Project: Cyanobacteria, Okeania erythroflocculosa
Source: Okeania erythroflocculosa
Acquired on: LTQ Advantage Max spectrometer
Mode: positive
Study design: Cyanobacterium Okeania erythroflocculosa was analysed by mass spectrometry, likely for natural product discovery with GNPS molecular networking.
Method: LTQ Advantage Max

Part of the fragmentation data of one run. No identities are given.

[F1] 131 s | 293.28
181.0243|21 184.7812|32 201.0535|23 216.7818|34 233.2830|29 239.1902|31
243.1527|38 246.8237|66 257.2168|96 261.1907|70 262.0924|25 269.9896|57
272.0035|22 275.1151|999 276.0375|22 281.1329|42

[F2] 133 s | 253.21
127.0745|26 134.9378|24 164.9391|32 166.2085|41 175.0993|47 179.1568|48
193.9101|49 195.0595|94 197.2280|74 204.9911|21 207.0973|79 217.1221|273
221.2747|45 225.0398|565 235.1011|999

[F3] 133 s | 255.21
143.0108|30 157.1479|36 181.0514|40 191.0992|90 195.1744|47 195.9660|68
209.0311|144 211.0272|71 212.2057|76 212.9476|84 219.1361|162 223.1289|171
225.9448|44 227.1587|500 228.1603|42 231.8512|202 232.8953|48 237.0263|999
237.8566|54 240.0439|33 245.7901|412 251.7930|34

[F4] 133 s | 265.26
176.8649|104 185.1446|89 189.1301|181 194.2167|145 205.1624|394 206.2140|105
209.1840|142 215.2177|340 219.1788|353 222.7603|388 229.0577|226 233.2506|445
237.0909|263 241.2760|142 241.9413|156 247.1315|999 248.0626|152 255.2631|188
256.1630|335 256.9669|90 258.1417|101 260.2540|136

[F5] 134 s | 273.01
144.9490|41 159.2088|62 167.1500|103 186.0765|62 189.0891|47 192.9774|189
196.1031|73 203.1236|56 215.2519|54 227.1189|149 229.0178|48 236.8201|81
240.9265|460 244.1426|108 244.8152|109 250.1133|43 255.0703|999 256.1089|145
257.8179|61 260.7654|80 263.9670|179 270.2670|88

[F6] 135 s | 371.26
240.8970|29 258.9673|24 310.8962|40 325.2689|29 327.9761|56 328.7356|109
335.3478|34 339.0837|35 340.8960|28 342.1249|45 342.8846|35 348.0724|22
350.8976|25 351.9427|81 353.2422|999 354.1561|60 356.2238|58 357.2456|41
364.8962|89 365.9403|99 368.2509|203 369.1894|791

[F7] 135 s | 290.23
176.0411|29 186.0836|31 187.0360|126 212.2604|25 213.0262|36 214.1328|25
222.1971|66 230.2377|252 231.1922|809 232.1139|72 244.2747|176 254.0259|22
257.1403|23 272.1403|155 274.1278|94 275.1330|999 276.0947|76 277.7394|28
279.7904|26 281.0420|29

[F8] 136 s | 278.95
147.0580|67 149.0103|320 157.9738|401 159.0826|126 164.8983|109 172.0248|207
204.8108|999 215.0228|88 218.0587|398 219.1205|235 222.0979|92 232.1654|173
233.1602|137 246.0721|110 247.1313|264 250.8594|164 261.1251|452 263.2324|89
266.2962|70 267.2309|99 269.7762|132 277.0179|72

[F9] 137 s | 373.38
197.0378|536 198.1299|59 198.9810|570 259.0673|59 300.1631|44 312.7327|45
313.7381|60 330.2936|94 331.0963|46 333.2815|70 340.7595|52 341.3829|50
345.0884|68 349.7000|333 355.1381|999 356.2397|259 357.7777|61 367.4269|129
368.2927|54 369.7685|76 371.0933|709 371.7231|578

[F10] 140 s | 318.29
126.9113|34 201.1609|34 208.9279|52 225.0272|999 228.2204|63 236.9417|344
242.0190|122 242.8362|136 243.8449|35 244.9606|177 255.1236|33 259.1948|46
272.2418|342 274.0610|45 300.1187|168 301.2615|38 304.3053|38 305.7394|77
306.7531|49 309.1228|582 310.1540|65 312.1247|81

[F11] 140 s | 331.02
170.9783|170 216.9920|97 234.9476|150 236.9984|479 252.9690|377 254.1746|513
254.9880|482 267.0467|149 270.1733|114 271.0075|109 272.1741|324 285.2181|164
295.1273|113 299.2310|274 302.3410|102 303.0431|636 311.9228|100 313.1889|999
314.1029|101 316.7185|219 321.9549|130 325.4001|82

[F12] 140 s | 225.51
81.0552|48 95.0164|138 97.0454|21 123.0724|772 151.0833|51 154.9871|72
167.0969|254 169.0515|113 180.1832|64 182.1051|999 184.1030|505 193.0553|95
207.0073|125 208.0809|444

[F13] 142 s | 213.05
153.0825|36 163.0597|138 170.9186|999 194.9559|110 200.0520|29 202.8043|36

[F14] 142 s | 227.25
81.0361|54 92.9926|56 94.9876|132 107.0835|46 109.0634|136 111.0933|60
121.0166|82 123.0423|233 123.9778|491 135.1558|223 139.0882|46 141.0884|44
149.0695|90 167.0805|54 168.0997|120 179.0826|69 181.1845|46 183.0793|721
184.1280|88 185.1915|360 191.1876|273 209.0871|999

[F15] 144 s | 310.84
115.9590|83 177.1427|76 182.0980|43 190.1000|48 197.1680|45 220.0894|50
234.9104|62 237.1648|49 241.0624|92 246.2465|48 248.0824|53 251.2647|63
261.0418|46 267.2388|65 273.8645|72 275.0716|146 278.2076|171 279.1380|82
292.1353|200 293.0333|999 299.0110|146 306.7043|66

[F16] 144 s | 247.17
109.0767|53 118.0780|110 120.8672|21 147.1687|55 159.1260|46 161.1786|72
173.1004|78 175.0648|27 177.0622|43 187.0307|56 191.0793|45 201.2259|96
203.0517|999 211.2075|92 215.1502|46 219.0442|110 229.0895|437 230.1500|42
238.2153|29

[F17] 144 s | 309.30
133.1104|50 174.9998|82 178.9616|72 219.1487|60 232.7549|84 246.9474|57
249.0287|103 249.9706|182 250.9404|67 261.2437|103 263.1916|167 273.3327|73
277.2068|956 278.9950|87 281.2244|63 281.8551|110 285.7601|251 291.0443|999
292.1010|134 299.1198|68 300.2402|192 303.3557|62

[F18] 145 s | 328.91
174.9020|142 200.9277|76 203.1799|78 209.0757|80 231.2229|63 232.9990|199
234.9462|299 236.9974|70 250.8213|255 269.0340|235 270.0733|576 273.0140|105
275.2858|63 283.2458|130 285.2389|63 291.3528|72 293.2554|74 296.1522|60
297.1176|317 300.7889|999 311.3160|328 313.8904|106

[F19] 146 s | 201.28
59.9328|522 86.1195|82 98.0541|582 99.0540|88 102.0853|178 108.0800|196
110.0318|173 116.1223|141 129.0525|113 131.1614|125 141.0767|999 142.0861|331
145.1066|270 146.0043|124 159.0971|695 160.0504|108 165.1436|100 169.0535|254
173.0850|533 173.9186|146 183.0660|340 187.1180|291

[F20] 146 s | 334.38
186.0831|177 186.9973|175 230.2425|191 231.2003|569 244.0572|785 253.0831|999
261.0684|608 266.1479|483 274.3150|311 275.0741|719 276.1173|246 288.1380|421
301.1218|453 302.1667|355 303.2384|293 304.2029|658 306.3046|157 316.0679|689
318.3012|204 318.9620|376 324.9962|170 325.7643|183

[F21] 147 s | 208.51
78.9521|155 81.0811|999 82.0100|573 95.0267|709 96.0258|661 110.0699|250
123.0150|276 124.0992|641 124.9834|140 136.9936|326 137.9686|300 144.8293|160
148.1888|142 152.1608|174 164.1756|197 165.8280|212 175.9622|172 179.1708|173
180.1479|719 181.1351|164 190.0737|690 198.9454|177

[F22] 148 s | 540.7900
293.1776|179 364.1191|210 374.0522|210 409.4814|233 411.2403|294 426.2910|261
441.8598|202 444.3319|216 452.1794|434 460.6987|240 483.1925|508 490.0702|323
504.1781|817 505.2741|999 508.3540|333 509.1316|195 512.4877|531 516.5304|218
517.7236|447 521.0225|704 522.0449|619 522.9011|278

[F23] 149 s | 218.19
98.0819|257 127.0111|444 145.0827|26 148.0530|31 159.0238|999 162.1497|46

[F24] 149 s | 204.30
60.0185|267 73.0701|35 86.1235|60 99.8623|41 120.9464|29 121.9834|37
126.9593|999 129.9223|46 137.0872|28 145.0189|790 148.1191|66 167.7964|60
169.0164|87 176.1776|109 180.8297|42 186.1098|467 187.1399|35 189.1947|124
193.2008|38 193.8732|47 194.9686|34 198.8294|123

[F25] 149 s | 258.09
104.0041|107 124.1017|45 131.8831|99 145.1749|65 155.9602|58 158.0896|44
178.1533|29 181.8177|45 184.0313|54 200.0565|130 207.2302|27 211.1424|159
212.1555|999 214.0546|103 225.1874|38 226.1475|164 228.1264|74 230.2015|93
240.0689|325 242.1458|69 249.2353|60 254.2413|60

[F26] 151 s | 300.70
158.0867|180 240.2764|203 241.2254|241 244.8286|142 254.1900|208 256.2445|999
257.2753|341 262.8878|182 264.0544|123 265.0726|230 268.2536|355 269.1729|138
272.3421|126 276.9181|397 280.1550|265 282.0803|628 283.0665|454 283.9019|128
284.9058|184 286.0291|404 291.2991|117 292.1776|454

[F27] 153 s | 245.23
85.9808|296 150.9624|295 185.0004|105 186.1705|588 186.8669|69 188.0924|61
188.9993|103 190.8591|64 197.2417|70 198.9983|444 200.1729|89 203.0674|75
209.0470|79 216.8661|281 218.0918|101 227.0600|999 230.0627|860 231.2667|196
233.0246|108 235.9330|247 236.7574|76 238.8238|82

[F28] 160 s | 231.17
126.1303|54 137.0781|311 146.8889|115 153.9333|212 154.8372|347 157.1535|86
163.1302|56 167.1329|61 171.8496|999 172.9583|113 175.1093|165 185.0154|375
185.9178|58 187.2403|65 188.9438|130 190.8163|102 199.0848|124 201.0853|150
202.9593|243 208.1346|88 213.0669|338 215.9284|234

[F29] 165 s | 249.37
121.0085|169 147.0209|132 161.1801|201 163.1502|72 165.0785|50 167.1680|49
171.1218|55 175.0622|294 176.2244|196 177.1006|496 189.1104|598 193.2114|185
201.8016|51 203.1859|682 205.0060|86 207.1707|94 219.0581|116 221.0050|77
226.7535|79 228.1725|86 231.0897|999 231.9185|105

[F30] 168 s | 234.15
82.9424|100 98.0119|999 105.0093|670 114.9227|279 152.1036|88 160.1931|68
163.8483|68 174.1862|129 174.9749|344 176.9244|121 177.9309|233 186.9551|82
188.2284|114 192.1084|612 193.0029|95 202.1419|197 206.1091|95 216.1399|228
218.2373|226 219.2598|422 220.1254|385 231.1330|76

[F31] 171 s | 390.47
187.0662|113 218.0742|53 276.9130|35 283.3231|61 294.7280|101 296.9041|92
310.8314|100 330.2447|33 345.1914|36 363.2136|61 366.3712|48 367.2396|155
367.8446|999 372.0477|177 373.2861|136 378.4429|88 381.0711|163 383.2202|86
383.9097|79 384.9939|328 385.7864|71 387.9232|64

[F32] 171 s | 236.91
92.9633|76 109.0426|103 124.9479|83 135.1344|88 138.8733|222 145.0962|83
146.9513|128 153.1273|104 162.1015|79 165.2039|80 166.1387|99 167.1340|158
179.1169|112 180.0080|82 181.1041|156 190.9539|190 195.0826|86 201.1841|99
217.1278|108 219.2206|999 227.9454|150 235.1186|98

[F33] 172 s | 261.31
84.9901|121 113.0345|183 115.9368|134 132.0780|260 147.1104|357 149.0698|103
161.0600|163 173.1166|111 179.0665|94 185.0028|105 186.9655|137 191.0838|95
199.0477|73 201.2202|72 203.1686|144 205.2045|114 219.0905|121 232.8965|166
243.1420|999 246.9285|131 250.9214|68 259.7805|244

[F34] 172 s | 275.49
105.0430|226 119.1188|187 131.0157|143 132.0301|138 133.0305|414 145.0659|434
147.0701|325 159.1161|604 161.1962|460 171.0490|135 173.1514|448 181.0873|178
183.2122|139 187.1632|94 197.0601|134 215.1243|220 233.2328|104 239.1926|643
247.2570|98 257.1001|999 258.2076|102 271.8943|95

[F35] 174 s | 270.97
82.9455|51 102.1236|45 146.9970|175 149.9928|86 189.9744|143 195.0707|89
198.8187|155 200.9356|218 209.0241|51 215.0220|205 223.1088|82 229.0473|219
238.2757|54 239.0583|460 241.1578|74 246.7239|71 247.9243|150 248.8299|105
253.1733|999 254.2407|44 264.1577|336 266.0322|64

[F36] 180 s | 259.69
130.9717|94 134.9173|194 145.0020|196 165.1250|267 173.0014|90 199.0250|226
200.1427|117 202.9721|390 209.2193|68 213.0136|469 214.2513|455 217.1880|124
220.9432|150 226.0833|79 229.2343|157 230.2477|92 232.2517|418 237.0761|273
241.2775|999 242.1485|252 247.9681|477 254.9197|120

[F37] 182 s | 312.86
90.9546|320 121.0647|221 148.8986|605 187.1672|198 204.2530|321 204.8999|999
218.1562|165 219.0406|206 241.0213|201 242.9088|162 257.0323|183 274.9966|170
276.3149|152 281.3176|167 284.2007|150 289.2735|330 289.9596|370 294.2029|690
295.2044|580 305.9180|155 306.7477|359 310.8208|172

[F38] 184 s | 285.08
121.0540|34 177.1582|136 187.0771|27 189.1245|26 218.9534|139 223.0310|46
226.0479|22 229.2734|44 235.0681|162 237.1340|273 239.0980|34 248.9844|26
253.0186|266 255.1843|22 265.3181|20 266.9778|733 270.0569|160 270.8790|999
274.1046|41

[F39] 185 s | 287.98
108.8967|173 130.1461|455 161.0510|133 171.2057|226 177.1594|310 183.9439|336
189.0246|374 190.1779|759 194.1314|136 197.1799|131 211.8925|217 222.0453|146
229.1917|222 242.1993|292 245.2348|231 256.1046|150 262.1431|174 265.0112|273
269.9819|999 271.0076|163 271.7065|178 279.2094|374

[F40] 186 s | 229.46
88.9224|32 95.0489|36 105.0147|56 108.0396|98 135.0184|999 136.0636|88
150.9848|307 159.0691|114 168.9681|84 170.8039|57 182.0666|49 183.0471|136
184.1863|119 194.1306|41 197.0426|28 201.0830|59 201.9901|76 211.0982|262
212.0083|119 218.7759|77 220.1526|36 227.8403|34

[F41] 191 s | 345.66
152.8793|317 186.1431|274 227.1006|230 250.2114|242 255.9086|410 261.0359|216
263.7113|370 265.2668|452 266.1210|236 268.0114|422 280.0783|322 285.9478|736
292.7323|309 310.1553|999 313.7243|294 316.9441|618 324.9879|378 326.7759|539
327.3813|864 328.2068|778 336.8784|326 339.4043|408

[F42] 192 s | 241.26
81.0692|81 95.0696|35 122.0553|58 134.9526|32 137.9488|29 145.0501|29
149.0730|29 159.1136|27 165.1052|64 174.8605|28 176.9405|33 185.0894|28
190.9727|58 193.2020|72 195.1719|187 196.0434|67 197.1897|34 221.2330|33
223.0347|999 224.0616|66 229.9212|282 230.8818|124

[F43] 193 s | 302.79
121.1185|150 144.1520|80 157.9864|206 172.9631|98 181.0793|90 209.1116|273
213.1889|233 217.1052|98 223.0874|156 240.0569|120 243.1312|146 244.1652|122
245.2910|205 261.2108|80 266.9318|280 271.1915|214 274.0449|213 278.2069|89
281.8890|86 285.1669|999 288.1431|711 292.9642|210

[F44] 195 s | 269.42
116.1551|159 137.0509|118 175.0675|91 184.9847|117 195.1749|86 199.1150|116
206.8181|121 207.8134|170 209.0084|169 209.8967|197 212.9070|87 221.2582|119
225.0596|150 226.1363|198 227.0416|173 233.1014|200 237.2814|937 238.2155|213
238.9231|86 241.0893|259 251.0346|999 255.0546|176

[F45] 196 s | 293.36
149.1364|25 159.0974|23 164.9043|21 172.2238|30 173.1164|39 179.1406|22
184.9048|28 233.0794|43 237.2652|29 239.0524|25 246.9950|42 257.2024|64
260.8645|46 269.0274|25 275.1594|999

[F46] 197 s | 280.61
124.0900|107 130.0986|106 145.9267|106 150.0577|103 152.9637|124 162.8636|92
172.1843|107 190.1423|240 196.2439|376 200.0675|137 205.9109|772 207.9845|999
220.1815|267 221.1083|205 236.9270|89 248.2893|219 250.8643|228 253.1644|99
256.7300|220 258.1043|123 262.1415|502 263.0977|435

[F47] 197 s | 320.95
174.8562|94 177.1255|96 187.0602|99 219.1645|98 227.1035|999 243.8072|235
247.1521|103 262.3150|397 270.8903|336 275.2966|627 278.1292|111 285.3556|119
288.2529|96 289.2670|595 292.7953|449 297.8920|96 303.2252|736 306.1021|106
309.2951|211 310.1683|206 312.2808|97 315.2819|317

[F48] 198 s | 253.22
80.9582|58 82.9792|29 105.0244|38 111.0572|67 123.1632|39 137.0806|36
139.1238|28 151.0770|42 155.1865|41 169.0095|38 174.9933|26 179.2182|94
181.0640|48 193.0146|36 195.2261|152 197.1114|58 207.1530|48 210.9137|29
225.2103|788 229.7847|45 235.0858|999 244.0405|29

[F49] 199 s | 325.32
161.0615|26 162.9904|34 180.9749|27 189.0173|42 205.1684|53 226.1413|58
244.9872|38 265.9333|64 279.2916|84 282.1404|55 288.2912|45 289.1536|59
293.3213|66 301.1057|201 301.7277|999 307.1205|229 308.1803|71 310.9886|91
315.2504|50 316.0748|102 319.1245|71 323.8157|30

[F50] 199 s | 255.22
129.9512|84 151.1322|29 154.9881|56 161.1937|25 164.1700|51 167.0048|30
173.9967|70 180.8430|42 193.9264|34 196.8519|46 200.2170|31 201.2308|38
209.0696|78 212.2301|67 212.8963|107 219.1575|184 220.2178|38 223.0728|396
236.9919|999 241.0892|53 244.8280|51 245.8874|252

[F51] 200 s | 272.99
128.9724|68 171.1486|106 185.1831|149 195.0813|123 196.1863|105 197.2484|69
198.9832|110 204.8434|120 212.9070|115 214.1377|225 215.0762|98 216.1369|78
217.1051|263 218.8352|152 227.1357|283 231.0022|104 241.1498|187 249.8872|398
255.1220|999 257.2231|165 260.8448|72 266.9354|90

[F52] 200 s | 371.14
258.9645|30 311.3015|20 325.0472|29 328.0054|37 335.2695|63 341.8444|34
342.8121|89 353.1227|999 354.8599|28 356.0317|22 356.7405|39 359.8807|53
365.0285|65 366.0770|117 367.3068|93 367.9837|44 368.8283|538

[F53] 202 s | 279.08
120.0842|41 121.1161|25 148.9537|311 153.0475|23 166.1517|32 166.9176|23
179.1744|52 186.9137|23 195.1380|27 203.0089|23 204.9181|999 219.1154|108
222.9239|37 233.1837|56 243.1350|75 247.0651|110 256.1163|54 256.9727|34
261.0350|96 270.2987|46 271.3154|21

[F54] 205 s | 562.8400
218.1572|195 272.1270|203 286.7847|285 293.2518|416 365.1451|269 403.0929|402
444.0669|207 449.5284|480 456.3421|202 457.3089|218 466.0010|598 475.0068|188
502.9259|522 504.8996|278 515.8290|228 516.9813|640 526.0774|457 530.0405|318
538.5039|308 541.9011|280 544.3647|999 545.3618|783

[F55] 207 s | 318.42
127.0210|29 204.8590|29 225.1372|999 228.1835|23 235.7938|22 237.1283|295
244.2895|27 245.2492|60 260.0434|37 273.2537|41 274.7575|24 288.3068|59
309.0487|385 309.7692|104

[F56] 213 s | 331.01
147.0096|143 170.7959|301 197.0407|147 199.0919|206 204.9220|183 213.8850|276
231.0441|367 235.1400|405 237.0261|451 255.1053|406 257.2310|181 268.0779|431
272.0685|181 284.9077|333 298.9489|406 301.3552|172 302.9516|153 307.7297|389
310.1592|184 313.2260|852 320.7186|190 321.7813|999

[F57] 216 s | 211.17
66.9530|33 71.0401|23 81.0427|244 85.0879|29 94.9732|270 109.0068|23
123.1646|36 129.1617|24 137.1069|200 141.0984|46 142.9919|27 147.0888|31
150.9417|31 154.9536|999 165.1849|75 175.0036|60 185.1332|33 193.1226|290
194.0397|65 198.8394|72 201.9784|53 205.7564|22

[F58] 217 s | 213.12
83.0077|34 121.0943|24 130.9929|32 133.0036|91 136.9473|22 145.1525|21
153.0408|43 157.0144|35 163.1050|999 167.0607|82 168.1782|73 171.0217|63
180.9426|22 183.1901|66 185.0311|150 195.0610|245 202.9253|38

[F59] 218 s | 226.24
109.9855|29 122.9989|764 140.1252|30 167.1049|205 169.8386|29 180.1547|76
182.1700|999 184.1121|500 208.0801|484

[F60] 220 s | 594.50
376.8858|319 383.2987|315 418.2686|450 423.0190|248 432.2277|325 433.2076|341
435.4337|304 451.3527|238 459.1924|206 480.4256|316 497.1387|885 497.8910|163
515.1508|238 518.9008|165 531.4528|386 548.2271|999 550.5382|383 558.2570|209
564.2472|234 566.6670|406 576.1646|216 577.0590|277
